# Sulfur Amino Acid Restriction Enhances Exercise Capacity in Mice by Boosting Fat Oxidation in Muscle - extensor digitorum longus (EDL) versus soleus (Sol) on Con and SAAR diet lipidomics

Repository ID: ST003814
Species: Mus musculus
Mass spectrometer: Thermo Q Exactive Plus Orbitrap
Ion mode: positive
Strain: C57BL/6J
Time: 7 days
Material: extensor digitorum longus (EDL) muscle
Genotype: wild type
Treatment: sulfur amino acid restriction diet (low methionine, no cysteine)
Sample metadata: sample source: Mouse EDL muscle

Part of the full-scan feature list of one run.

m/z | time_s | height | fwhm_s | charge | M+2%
592.602 | 1184 | 1.5e5 | 13 | - | -
464.321 | 1184 | 1.2e5 | 24 | - | -
599.503 | 1185 | 2.1e5 | 11 | - | -
722.505 | 1185 | 1.0e5 | 29 | - | -
334.185 | 1185 | 1.0e5 | 11 | - | -
940.834 | 1187 | 3.1e5 | 8 | 1 | -
963.813 | 1187 | 1.6e5 | 8 | - | -
954.811 | 1187 | 1.2e5 | 7 | - | -
799.694 | 1187 | 1.2e5 | 216 | - | -
625.643 | 1187 | 1.1e5 | 18 | - | -
939.848 | 1187 | 9.9e4 | 36 | - | -
919.714 | 1187 | 9.6e4 | 6 | - | -
523.472 | 1188 | 1.3e5 | 14 | - | -
863.779 | 1189 | 2.4e5 | 7 | - | -
970.841 | 1189 | 1.6e5 | 14 | 1 | -
910.785 | 1189 | 1.4e5 | 15 | - | -
966.847 | 1189 | 1.0e5 | 6 | - | -
626.591 | 1189 | 1.0e5 | 68 | - | -
761.677 | 1189 | 9.2e4 | 13 | - | -
776.857 | 1191 | 1.7e5 | 20 | 1 | -
815.779 | 1191 | 1.1e5 | 13 | - | -
589.947 | 1191 | 1.1e5 | 24 | - | -
965.912 | 1191 | 7.8e4 | 13 | - | -
540.447 | 1192 | 1.1e5 | 255 | - | -
962.837 | 1194 | 1.5e5 | 8 | - | -
556.441 | 1194 | 1.1e5 | 22 | - | -
972.800 | 1194 | 1.1e5 | 11 | - | -
806.569 | 1194 | 9.8e4 | 24 | - | -
550.358 | 1194 | 9.2e4 | 24 | - | -
920.827 | 1195 | 2.4e5 | 10 | 1 | -
522.363 | 1195 | 1.1e5 | 34 | - | -
504.316 | 1195 | 9.2e4 | 11 | - | -
563.576 | 1195 | 7.9e4 | 10 | - | -
580.602 | 1196 | 1.3e5 | 10 | - | -
419.225 | 1196 | 1.1e5 | 7 | - | -
791.706 | 1196 | 1.0e5 | 20 | - | -
562.358 | 1196 | 9.9e4 | 42 | - | -
450.306 | 1196 | 9.3e4 | 66 | - | -
732.660 | 1198 | 9.9e4 | 11 | - | -
963.841 | 1198 | 9.9e4 | 6 | - | -
434.274 | 1198 | 9.6e4 | 54 | - | -
773.537 | 1198 | 9.1e4 | 7 | - | -
524.343 | 1198 | 8.1e4 | 11 | - | -
699.372 | 1198 | 8.1e4 | 7 | - | -
912.800 | 1199 | 3.2e5 | 13 | 1 | -
606.618 | 1199 | 3.2e5 | 14 | 1 | -
577.519 | 1199 | 2.9e5 | 18 | 1 | -
930.811 | 1199 | 2.3e5 | 7 | 1 | -
875.611 | 1199 | 1.5e5 | 8 | - | -
939.812 | 1201 | 3.2e5 | 10 | 1 | -
946.842 | 1201 | 3.1e5 | 11 | 1 | -
988.853 | 1201 | 1.9e5 | 10 | 1 | -
873.959 | 1201 | 1.8e5 | 8 | - | -
857.758 | 1201 | 1.5e5 | 8 | - | -
953.828 | 1201 | 1.5e5 | 10 | - | -
589.591 | 1201 | 1.2e5 | 11 | - | -
787.711 | 1201 | 1.2e5 | 20 | - | -
458.311 | 1201 | 1.0e5 | 42 | - | -
974.815 | 1201 | 8.3e4 | 11 | - | -
895.715 | 1202 | 1.5e5 | 6 | - | -
964.738 | 1202 | 1.5e5 | 21 | 1 | -
783.465 | 1202 | 8.8e4 | 10 | - | -
396.228 | 1202 | 8.4e4 | 13 | - | -
701.026 | 1202 | 8.4e4 | 24 | - | -
603.535 | 1203 | 2.0e5 | 15 | - | -
420.295 | 1203 | 8.0e4 | 18 | - | -
965.828 | 1205 | 1.7e5 | 8 | 1 | -
899.939 | 1205 | 1.5e5 | 7 | - | -
732.688 | 1205 | 8.8e4 | 14 | - | -
632.633 | 1205 | 8.0e4 | 11 | - | -
972.858 | 1206 | 3.2e5 | 11 | 1 | -
941.827 | 1206 | 2.0e5 | 14 | - | -
956.828 | 1206 | 1.9e5 | 8 | - | -
921.729 | 1206 | 1.3e5 | 7 | - | -
316.320 | 1206 | 9.8e4 | 21 | - | -
406.279 | 1206 | 8.7e4 | 21 | - | -
444.331 | 1206 | 8.2e4 | 11 | - | -
790.873 | 1208 | 2.1e5 | 21 | 1 | -
538.358 | 1209 | 9.7e4 | 39 | - | -
880.829 | 1210 | 3.3e5 | 8 | 1 | -
829.725 | 1212 | 2.0e5 | 10 | 1 | -
954.848 | 1212 | 1.2e5 | 8 | 1 | -
490.228 | 1212 | 9.4e4 | 14 | - | -
620.633 | 1213 | 1.2e5 | 13 | - | -
524.343 | 1213 | 7.4e4 | 13 | - | -
922.842 | 1216 | 1.8e5 | 7 | - | -
714.618 | 1216 | 1.3e5 | 6 | - | -
750.075 | 1216 | 8.4e4 | 8 | - | -
360.207 | 1217 | 9.2e4 | 6 | - | -
932.827 | 1219 | 2.4e5 | 7 | - | -
990.869 | 1219 | 9.9e4 | 7 | - | -
948.858 | 1220 | 2.1e5 | 8 | 1 | -
738.549 | 1220 | 1.1e5 | 11 | - | -
536.343 | 1220 | 9.1e4 | 36 | - | -
699.373 | 1220 | 8.5e4 | 15 | - | -
444.295 | 1220 | 8.2e4 | 13 | - | -
478.336 | 1220 | 7.9e4 | 29 | - | -
953.836 | 1222 | 1.8e5 | 17 | - | -
974.874 | 1223 | 1.2e5 | 8 | 1 | -
783.467 | 1223 | 9.2e4 | 46 | - | -
597.450 | 1223 | 8.6e4 | 28 | - | -
522.327 | 1223 | 8.0e4 | 13 | - | -
768.709 | 1223 | 7.6e4 | 13 | - | -
690.618 | 1224 | 2.9e5 | 10 | 1 | -
943.843 | 1224 | 1.1e5 | 8 | - | -
693.012 | 1224 | 8.9e4 | 13 | - | -
952.832 | 1226 | 3.3e5 | 18 | - | -
958.844 | 1226 | 1.4e5 | 8 | - | -
304.299 | 1226 | 9.5e4 | 7 | - | -
590.390 | 1226 | 9.1e4 | 27 | - | -
550.217 | 1226 | 7.1e4 | 18 | - | -
263.237 | 1229 | 8.8e4 | 20 | - | -
508.348 | 1229 | 8.8e4 | 36 | - | -
436.289 | 1229 | 7.3e4 | 10 | - | -
608.634 | 1230 | 1.5e5 | 18 | - | -
591.607 | 1230 | 1.2e5 | 8 | - | -
634.649 | 1231 | 1.8e5 | 15 | 1 | -
933.788 | 1231 | 1.2e5 | 8 | - | -
818.904 | 1231 | 9.5e4 | 22 | - | -
476.285 | 1231 | 7.6e4 | 28 | - | -
956.864 | 1233 | 1.6e5 | 10 | 1 | -
371.315 | 1233 | 8.3e4 | 10 | - | -
797.741 | 1233 | 7.4e4 | 14 | - | -
782.698 | 1233 | 7.3e4 | 8 | - | -
401.211 | 1234 | 8.4e4 | 13 | - | -
360.207 | 1236 | 8.8e4 | 24 | - | -
738.549 | 1237 | 9.7e4 | 22 | - | -
684.562 | 1237 | 8.2e4 | 17 | - | -
517.403 | 1237 | 7.1e4 | 22 | - | -
622.649 | 1238 | 9.3e4 | 11 | - | -
834.789 | 1238 | 8.8e4 | 8 | - | -
526.280 | 1238 | 8.6e4 | 15 | - | -
954.849 | 1240 | 1.8e5 | 17 | 1 | -
922.879 | 1240 | 1.3e5 | 11 | - | -
434.274 | 1240 | 7.8e4 | 10 | - | -
440.358 | 1240 | 7.6e4 | 8 | - | -
935.883 | 1241 | 1.5e5 | 13 | - | -
749.077 | 1243 | 6.5e4 | 10 | - | -
883.772 | 1244 | 1.2e5 | 7 | - | -
404.242 | 1244 | 8.0e4 | 22 | - | -
693.012 | 1244 | 6.5e4 | 10 | - | -
948.894 | 1245 | 1.9e5 | 11 | 1 | -
909.787 | 1248 | 1.7e5 | 10 | 1 | -
986.911 | 1250 | 2.6e5 | 13 | 1 | -
974.910 | 1250 | 1.8e5 | 11 | 1 | -
284.331 | 1250 | 7.3e4 | 25 | - | -
430.279 | 1252 | 6.6e4 | 17 | - | -
596.509 | 1252 | 6.4e4 | 14 | - | -
959.882 | 1254 | 7.4e4 | 8 | - | -
